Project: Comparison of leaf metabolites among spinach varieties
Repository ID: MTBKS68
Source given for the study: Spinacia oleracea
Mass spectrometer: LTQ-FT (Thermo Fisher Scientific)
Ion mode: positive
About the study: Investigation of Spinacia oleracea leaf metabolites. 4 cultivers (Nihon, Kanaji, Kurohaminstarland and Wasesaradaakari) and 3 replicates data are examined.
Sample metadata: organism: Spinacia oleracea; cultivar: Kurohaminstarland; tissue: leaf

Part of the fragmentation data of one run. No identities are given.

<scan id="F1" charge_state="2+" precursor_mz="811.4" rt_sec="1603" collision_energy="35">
<mz_values>666.5 680.2 681.0 722.7 736.7 737.4 788.5 793.6 1065.4 1066.5 1164.4 1165.5 1166.5 1222.6</mz_values>
<intensity_values>15 56 13 16 100 29 24 12 5 8 7 21 8 8</intensity_values>
</scan>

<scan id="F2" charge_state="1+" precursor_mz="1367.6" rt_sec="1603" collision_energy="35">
<mz_values>391.2</mz_values>
<intensity_values>100</intensity_values>
</scan>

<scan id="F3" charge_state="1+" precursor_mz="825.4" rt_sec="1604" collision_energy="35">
<mz_values>281.4 379.2 522.4 554.0 662.0 663.1 693.6 716.6 739.4 756.6 802.7 807.1 808.2 809.2</mz_values>
<intensity_values>27 13 27 60 18 100 70 12 24 25 24 19 29 17</intensity_values>
</scan>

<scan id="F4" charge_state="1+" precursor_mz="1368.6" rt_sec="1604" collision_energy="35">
<mz_values>811.3 1102.8 1315.7 1317.2</mz_values>
<intensity_values>18 21 28 100</intensity_values>
</scan>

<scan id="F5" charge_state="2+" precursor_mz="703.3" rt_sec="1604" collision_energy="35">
<mz_values>386.0 452.1 498.2 527.2 549.1 564.2 571.2 637.2 679.9 681.1 819.3 849.3 1127.1 1273.3</mz_values>
<intensity_values>13 36 17 53 53 46 25 100 14 22 20 37 23 54</intensity_values>
</scan>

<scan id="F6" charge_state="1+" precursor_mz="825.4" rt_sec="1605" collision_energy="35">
<mz_values>335.5 425.3 441.2 471.3 479.2 627.1 663.2 687.3 722.8 744.0 752.0 778.2 804.2 807.9</mz_values>
<intensity_values>80 93 15 69 42 17 16 30 60 61 20 69 37 100</intensity_values>
</scan>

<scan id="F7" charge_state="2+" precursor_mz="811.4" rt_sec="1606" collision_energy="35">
<mz_values>666.2 680.2 681.0 723.1 728.0 736.8 737.5 788.5 793.5 1066.5 1164.6 1165.5 1166.4 1222.5</mz_values>
<intensity_values>17 57 19 14 9 100 29 22 10 7 10 20 8 8</intensity_values>
</scan>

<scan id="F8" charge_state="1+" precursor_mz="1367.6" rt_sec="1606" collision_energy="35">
<mz_values>829.3 1324.9</mz_values>
<intensity_values>100 10</intensity_values>
</scan>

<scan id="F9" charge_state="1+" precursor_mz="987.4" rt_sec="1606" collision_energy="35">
<mz_values>338.2 472.6 591.3 695.8 749.5 761.4 821.0 829.4 830.5 842.8 888.4 941.7 943.7 952.4</mz_values>
<intensity_values>30 52 20 30 17 14 25 19 29 31 100 14 34 44</intensity_values>
</scan>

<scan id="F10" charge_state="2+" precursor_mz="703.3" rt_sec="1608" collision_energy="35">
<mz_values>298.2 452.1 498.3 518.3 526.2 527.2 549.3 564.2 571.2 637.2 819.2 849.2 1127.1 1273.4</mz_values>
<intensity_values>24 34 28 18 19 51 76 38 23 100 26 32 25 42</intensity_values>
</scan>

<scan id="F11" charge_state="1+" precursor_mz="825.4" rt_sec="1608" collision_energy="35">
<mz_values>389.3 423.6 426.1 441.2 478.1 553.3 659.4 663.3 696.9 705.3 751.0 775.1 807.3 811.6</mz_values>
<intensity_values>44 45 47 87 43 95 48 48 37 41 58 64 62 100</intensity_values>
</scan>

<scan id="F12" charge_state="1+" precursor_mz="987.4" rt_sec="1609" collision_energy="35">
<mz_values>457.3 553.2 678.4 767.9 791.6 805.4 844.8 885.0 957.3 958.2 961.9 969.1 971.7</mz_values>
<intensity_values>60 100 12 17 11 18 51 21 24 41 84 50 14</intensity_values>
</scan>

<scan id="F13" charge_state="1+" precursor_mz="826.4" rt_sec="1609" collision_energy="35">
<mz_values>543.1 627.3 639.6 672.6 678.3 678.9 696.5 731.7 752.3 785.7 786.7 790.4 794.4 809.1</mz_values>
<intensity_values>19 21 29 25 17 25 53 27 100 33 28 19 23 37</intensity_values>
</scan>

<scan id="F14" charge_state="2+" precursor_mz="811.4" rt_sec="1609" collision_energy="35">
<mz_values>666.5 680.2 681.1 722.8 728.3 736.8 737.5 788.3 793.5 1066.5 1164.6 1165.5 1166.6 1222.5</mz_values>
<intensity_values>15 58 21 16 11 100 32 22 16 8 12 19 8 13</intensity_values>
</scan>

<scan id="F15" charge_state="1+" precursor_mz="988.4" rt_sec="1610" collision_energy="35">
<mz_values>571.5 707.6 811.8 825.2 841.6 925.7 933.1 934.2 947.7 958.9 962.5</mz_values>
<intensity_values>16 48 33 38 9 33 28 16 9 50 100</intensity_values>
</scan>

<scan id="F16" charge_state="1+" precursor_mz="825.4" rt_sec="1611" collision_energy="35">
<mz_values>395.5 401.5 426.1 441.1 453.4 497.1 609.2 631.3 646.6 649.4 663.3 793.6 807.0</mz_values>
<intensity_values>11 14 11 44 5 4 8 17 24 14 82 100 6</intensity_values>
</scan>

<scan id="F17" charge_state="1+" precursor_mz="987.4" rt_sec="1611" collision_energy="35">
<mz_values>522.4 555.5 580.8 586.3 717.2 875.4 881.6 898.1 941.1</mz_values>
<intensity_values>10 6 25 10 32 7 33 9 100</intensity_values>
</scan>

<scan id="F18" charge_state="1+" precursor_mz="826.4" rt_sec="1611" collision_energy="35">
<mz_values>308.6 472.3 552.5 657.9 664.5 672.9 695.8 735.4 736.1 736.9 743.3 808.3 810.5 811.8</mz_values>
<intensity_values>10 10 31 15 26 15 100 19 67 14 20 37 38 11</intensity_values>
</scan>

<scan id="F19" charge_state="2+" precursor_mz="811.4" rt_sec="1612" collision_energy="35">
<mz_values>666.3 680.2 681.0 722.8 728.0 736.9 788.3 789.0 793.6 1066.5 1164.6 1165.5 1166.6 1222.6</mz_values>
<intensity_values>12 45 11 10 5 100 13 7 11 6 5 14 5 5</intensity_values>
</scan>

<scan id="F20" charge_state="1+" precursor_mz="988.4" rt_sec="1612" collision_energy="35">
<mz_values>587.4 665.1 675.1 938.8 944.7 951.0 956.2</mz_values>
<intensity_values>33 21 10 50 18 100 23</intensity_values>
</scan>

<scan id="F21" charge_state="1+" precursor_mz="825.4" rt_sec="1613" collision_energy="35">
<mz_values>299.3 423.6 548.0 613.3 631.2 645.0 663.0 670.7 789.4 802.8 807.2 808.3</mz_values>
<intensity_values>15 8 100 60 7 22 33 44 24 46 26 54</intensity_values>
</scan>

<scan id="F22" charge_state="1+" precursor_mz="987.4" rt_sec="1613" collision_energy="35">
<mz_values>557.1 564.7 567.8 688.1 799.1 812.3 955.1 969.8</mz_values>
<intensity_values>15 9 34 25 100 12 30 45</intensity_values>
</scan>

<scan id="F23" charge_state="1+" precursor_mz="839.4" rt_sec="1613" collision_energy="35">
<mz_values>497.2 613.3 613.9 658.9 677.1 681.2 708.4 750.7 785.4 789.1 803.3 807.1 812.0 821.2</mz_values>
<intensity_values>54 100 32 36 80 39 40 46 34 93 51 92 73 38</intensity_values>
</scan>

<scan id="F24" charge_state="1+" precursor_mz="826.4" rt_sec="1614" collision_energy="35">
<mz_values>346.3 472.3 491.1 685.2 686.4 695.9 730.5 738.4 752.4 753.0 776.9 794.4 803.9 808.2</mz_values>
<intensity_values>64 31 45 26 99 74 37 33 100 69 30 73 32 84</intensity_values>
</scan>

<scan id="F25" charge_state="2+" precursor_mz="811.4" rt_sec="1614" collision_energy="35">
<mz_values>666.5 680.2 680.9 722.4 723.1 727.7 736.7 737.4 788.4 793.7 1066.5 1164.6 1165.5 1222.5</mz_values>
<intensity_values>15 54 13 6 15 5 100 24 21 8 7 14 15 9</intensity_values>
</scan>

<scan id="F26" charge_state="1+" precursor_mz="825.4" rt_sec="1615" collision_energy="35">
<mz_values>479.0 566.0 643.3 645.3 665.3 670.3 694.7 737.3 749.1 750.9 775.7 793.5 794.2 802.5</mz_values>
<intensity_values>62 30 49 48 40 100 58 54 34 35 92 52 33 52</intensity_values>
</scan>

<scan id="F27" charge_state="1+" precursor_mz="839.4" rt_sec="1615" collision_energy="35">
<mz_values>317.3 335.3 497.3 613.5 629.1 641.5 645.3 659.3 699.3 789.1 798.6 803.3 806.7 821.2</mz_values>
<intensity_values>31 39 71 95 35 69 30 43 42 40 56 89 83 100</intensity_values>
</scan>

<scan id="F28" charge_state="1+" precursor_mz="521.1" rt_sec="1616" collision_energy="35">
<mz_values>345.1</mz_values>
<intensity_values>100</intensity_values>
</scan>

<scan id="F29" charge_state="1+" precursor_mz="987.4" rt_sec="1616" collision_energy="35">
<mz_values>505.5 550.7 613.7 648.4 661.6 678.2 746.4 791.3 903.3 926.6 947.1</mz_values>
<intensity_values>40 75 16 30 38 13 19 100 25 59 78</intensity_values>
</scan>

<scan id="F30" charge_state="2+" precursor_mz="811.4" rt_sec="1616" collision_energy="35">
<mz_values>666.2 680.2 681.0 723.0 727.8 728.4 736.9 788.5 793.6 1066.5 1164.6 1165.5 1166.5 1222.5</mz_values>
<intensity_values>14 39 13 13 4 4 100 18 11 5 7 19 4 6</intensity_values>
</scan>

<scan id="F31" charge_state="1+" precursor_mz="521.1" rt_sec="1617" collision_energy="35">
<mz_values>345.1</mz_values>
<intensity_values>100</intensity_values>
</scan>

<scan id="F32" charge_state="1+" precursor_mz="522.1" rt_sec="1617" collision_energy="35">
<mz_values>345.2 346.1</mz_values>
<intensity_values>100 98</intensity_values>
</scan>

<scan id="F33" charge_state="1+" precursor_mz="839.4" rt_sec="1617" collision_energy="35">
<mz_values>301.3 335.2 613.6 627.2 645.3 659.1 677.4 719.1 740.1 756.7 803.2 803.8 807.1 821.1</mz_values>
<intensity_values>43 51 59 38 75 49 68 79 44 48 77 50 100 79</intensity_values>
</scan>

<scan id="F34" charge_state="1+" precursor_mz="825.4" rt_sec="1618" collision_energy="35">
<mz_values>438.3 466.7 567.5 626.9 649.1 662.9 669.4 705.8 742.6 751.3 763.0 781.4 793.2 808.2</mz_values>
<intensity_values>17 18 53 32 41 43 45 25 25 37 31 20 42 100</intensity_values>
</scan>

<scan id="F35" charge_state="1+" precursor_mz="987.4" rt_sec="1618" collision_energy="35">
<mz_values>395.3 754.9 766.7 820.7 842.2 843.9 889.5 914.3 969.2 969.9 970.6 975.4</mz_values>
<intensity_values>19 16 38 11 14 100 19 20 55 31 20 8</intensity_values>
</scan>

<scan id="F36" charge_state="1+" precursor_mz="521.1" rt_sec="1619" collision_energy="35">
<mz_values>345.1</mz_values>
<intensity_values>100</intensity_values>
</scan>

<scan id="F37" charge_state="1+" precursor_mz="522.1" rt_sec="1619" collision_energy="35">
<mz_values>345.1 346.1</mz_values>
<intensity_values>43 100</intensity_values>
</scan>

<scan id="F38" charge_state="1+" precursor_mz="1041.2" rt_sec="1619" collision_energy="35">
<mz_values>619.4 673.3 678.6 719.4 847.4 887.6</mz_values>
<intensity_values>30 100 90 11 33 43</intensity_values>
</scan>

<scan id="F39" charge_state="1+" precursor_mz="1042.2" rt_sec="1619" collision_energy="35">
<mz_values>337.8 688.5 815.8 917.2 989.3 1024.3</mz_values>
<intensity_values>40 9 100 79 15 53</intensity_values>
</scan>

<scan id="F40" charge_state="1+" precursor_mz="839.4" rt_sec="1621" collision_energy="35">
<mz_values>345.5 346.2 453.3 497.4 595.3 613.3 629.4 641.4 663.3 677.2 737.8 806.9 821.1 822.4</mz_values>
<intensity_values>11 13 18 29 53 100 23 13 44 33 14 95 36 23</intensity_values>
</scan>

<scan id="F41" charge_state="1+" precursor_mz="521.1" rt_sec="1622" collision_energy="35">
<mz_values>345.1</mz_values>
<intensity_values>100</intensity_values>
</scan>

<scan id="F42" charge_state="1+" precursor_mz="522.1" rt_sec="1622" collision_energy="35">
<mz_values>345.1 346.1</mz_values>
<intensity_values>83 100</intensity_values>
</scan>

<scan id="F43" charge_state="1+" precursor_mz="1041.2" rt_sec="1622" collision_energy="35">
<mz_values>512.2 619.2 843.2 955.6 1005.5</mz_values>
<intensity_values>17 51 7 27 100</intensity_values>
</scan>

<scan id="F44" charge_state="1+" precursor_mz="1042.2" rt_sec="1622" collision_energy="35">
<mz_values>526.3 866.0 1023.1</mz_values>
<intensity_values>100 89 27</intensity_values>
</scan>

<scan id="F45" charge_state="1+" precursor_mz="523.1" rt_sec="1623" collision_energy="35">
<mz_values>345.1 346.1 347.0</mz_values>
<intensity_values>66 97 100</intensity_values>
</scan>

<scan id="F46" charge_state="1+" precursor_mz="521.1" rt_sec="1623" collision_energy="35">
<mz_values>345.0</mz_values>
<intensity_values>100</intensity_values>
</scan>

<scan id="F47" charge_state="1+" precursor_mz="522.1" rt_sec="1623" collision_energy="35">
<mz_values>345.1 346.1</mz_values>
<intensity_values>79 100</intensity_values>
</scan>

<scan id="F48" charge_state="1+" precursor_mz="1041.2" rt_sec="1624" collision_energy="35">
<mz_values>545.5 619.0 660.9 736.0 997.1</mz_values>
<intensity_values>65 83 41 81 100</intensity_values>
</scan>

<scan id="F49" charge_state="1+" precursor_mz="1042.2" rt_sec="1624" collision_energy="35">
<mz_values>401.2 673.4 836.0 847.3 866.0 880.6 894.3 985.9</mz_values>
<intensity_values>31 19 37 10 11 16 13 100</intensity_values>
</scan>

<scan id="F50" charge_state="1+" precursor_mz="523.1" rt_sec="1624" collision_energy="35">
<mz_values>345.0 346.0 347.1</mz_values>
<intensity_values>41 39 100</intensity_values>
</scan>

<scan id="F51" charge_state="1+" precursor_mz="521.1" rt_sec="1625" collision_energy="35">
<mz_values>345.1</mz_values>
<intensity_values>100</intensity_values>
</scan>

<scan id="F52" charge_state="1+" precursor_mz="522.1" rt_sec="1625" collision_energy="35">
<mz_values>345.1 346.1</mz_values>
<intensity_values>50 100</intensity_values>
</scan>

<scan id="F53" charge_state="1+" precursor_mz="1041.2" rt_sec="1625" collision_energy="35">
<mz_values>607.4</mz_values>
<intensity_values>100</intensity_values>
</scan>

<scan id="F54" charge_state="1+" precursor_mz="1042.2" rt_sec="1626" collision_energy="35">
<mz_values>408.2 688.4 849.2 905.3 997.5 1024.5</mz_values>
<intensity_values>37 16 50 100 99 39</intensity_values>
</scan>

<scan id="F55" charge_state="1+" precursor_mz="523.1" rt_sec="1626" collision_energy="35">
<mz_values>345.1 346.1 347.1</mz_values>
<intensity_values>46 46 100</intensity_values>
</scan>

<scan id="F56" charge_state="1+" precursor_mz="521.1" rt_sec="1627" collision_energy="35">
<mz_values>345.0</mz_values>
<intensity_values>100</intensity_values>
</scan>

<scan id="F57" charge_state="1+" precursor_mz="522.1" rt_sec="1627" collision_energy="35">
<mz_values>345.1 346.1</mz_values>
<intensity_values>44 100</intensity_values>
</scan>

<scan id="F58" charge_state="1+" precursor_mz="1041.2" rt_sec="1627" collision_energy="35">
<mz_values>393.7 687.4 833.2 881.2 919.4</mz_values>
<intensity_values>37 81 66 100 52</intensity_values>
</scan>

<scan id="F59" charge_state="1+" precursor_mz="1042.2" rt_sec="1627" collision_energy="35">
<mz_values>688.5 928.4</mz_values>
<intensity_values>91 100</intensity_values>
</scan>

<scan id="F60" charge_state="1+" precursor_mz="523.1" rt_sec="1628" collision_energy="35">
<mz_values>345.1 346.1 347.0</mz_values>
<intensity_values>49 47 100</intensity_values>
</scan>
